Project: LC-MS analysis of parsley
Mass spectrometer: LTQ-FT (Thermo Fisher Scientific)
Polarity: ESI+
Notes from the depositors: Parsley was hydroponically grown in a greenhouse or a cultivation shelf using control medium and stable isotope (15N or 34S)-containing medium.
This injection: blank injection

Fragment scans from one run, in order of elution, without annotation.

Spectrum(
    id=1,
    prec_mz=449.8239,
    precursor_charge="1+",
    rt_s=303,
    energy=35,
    mass_to_charge=np.array([359.2416, 359.8836, 361.0972, 403.3893, 404.7661, 407.9604, 408.8919, 419.3832, 420.1484, 429.1503, 430.8725, 431.4755, 432.3112, 440.2819]),
    RelativeIntensity=np.array([26, 53, 36, 88, 100, 32, 58, 39, 30, 20, 26, 68, 33, 27])
)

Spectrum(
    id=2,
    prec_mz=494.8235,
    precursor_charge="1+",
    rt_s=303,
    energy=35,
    mass_to_charge=np.array([177.0730, 209.7807, 221.0229, 407.2713, 435.3803, 437.2789, 450.2692, 451.2856, 465.3980, 472.3197, 476.2203, 477.3233, 479.1834, 485.4961]),
    RelativeIntensity=np.array([60, 41, 62, 58, 39, 78, 44, 72, 100, 39, 93, 87, 38, 38])
)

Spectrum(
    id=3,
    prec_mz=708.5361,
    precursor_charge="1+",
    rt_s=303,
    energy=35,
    mass_to_charge=np.array([250.1869, 409.4935, 455.3401, 502.4268, 645.9156, 663.6328, 664.7158, 666.5892, 676.6083, 680.5308, 686.3779, 689.9937, 691.1136, 693.2932]),
    RelativeIntensity=np.array([67, 70, 41, 42, 97, 96, 34, 55, 34, 67, 100, 96, 42, 99])
)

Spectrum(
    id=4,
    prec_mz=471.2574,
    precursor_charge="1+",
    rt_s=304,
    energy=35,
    mass_to_charge=np.array([262.9059, 294.7921, 364.7124, 408.3966, 411.1052, 425.3280, 425.9604, 427.4391, 430.0674, 449.1308, 453.2314, 454.0159, 455.9477, 463.0689]),
    RelativeIntensity=np.array([23, 36, 23, 64, 31, 100, 25, 46, 76, 55, 50, 23, 55, 55])
)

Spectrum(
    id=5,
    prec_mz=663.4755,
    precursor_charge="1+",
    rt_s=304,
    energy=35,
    mass_to_charge=np.array([261.3226, 314.7966, 551.3578, 563.1735, 600.8900, 607.3179, 622.4665, 626.9278, 634.0457, 635.4895, 640.0175, 642.3682, 645.3243, 649.2156]),
    RelativeIntensity=np.array([14, 24, 100, 24, 16, 91, 16, 25, 23, 26, 11, 60, 34, 19])
)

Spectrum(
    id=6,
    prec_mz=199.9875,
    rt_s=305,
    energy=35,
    mass_to_charge=np.array([158.8754]),
    RelativeIntensity=np.array([100])
)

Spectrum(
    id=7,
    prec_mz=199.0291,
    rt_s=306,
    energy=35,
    mass_to_charge=np.array([69.0195, 81.0113, 82.9247, 92.9723, 95.0501, 97.0409, 99.9816, 107.0594, 111.0232, 121.1392, 128.0475, 157.8915, 181.1005]),
    RelativeIntensity=np.array([7, 5, 14, 7, 5, 13, 5, 5, 10, 7, 5, 100, 5])
)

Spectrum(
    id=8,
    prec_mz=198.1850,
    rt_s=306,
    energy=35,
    mass_to_charge=np.array([69.0266, 81.0495, 83.0547, 93.0537, 95.0055, 96.9787, 100.0043, 106.9881, 109.1169, 111.0776, 114.0680, 121.0450, 157.0082, 179.9786]),
    RelativeIntensity=np.array([30, 22, 53, 16, 24, 61, 18, 34, 15, 17, 12, 34, 100, 48])
)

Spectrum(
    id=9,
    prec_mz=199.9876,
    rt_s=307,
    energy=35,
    mass_to_charge=np.array([158.9685]),
    RelativeIntensity=np.array([100])
)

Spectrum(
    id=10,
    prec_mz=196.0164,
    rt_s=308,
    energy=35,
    mass_to_charge=np.array([89.1005, 138.0534, 151.8863, 154.9844, 178.0219]),
    RelativeIntensity=np.array([8, 19, 6, 100, 5])
)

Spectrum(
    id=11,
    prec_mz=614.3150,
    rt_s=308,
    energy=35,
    mass_to_charge=np.array([393.4506, 433.3875, 477.9445, 530.8864, 542.0607, 572.5391, 579.0616, 584.4201, 590.9488, 593.0970, 595.9595, 596.8651, 605.8828, 608.2695]),
    RelativeIntensity=np.array([12, 8, 29, 9, 36, 41, 21, 16, 29, 42, 100, 12, 76, 14])
)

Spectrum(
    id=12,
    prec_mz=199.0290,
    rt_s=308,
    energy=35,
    mass_to_charge=np.array([69.0495, 81.0764, 82.9158, 93.0372, 95.0836, 96.9971, 100.0037, 107.0881, 111.0380, 121.1049, 157.9303, 181.0796]),
    RelativeIntensity=np.array([7, 8, 14, 5, 5, 11, 4, 7, 9, 8, 100, 4])
)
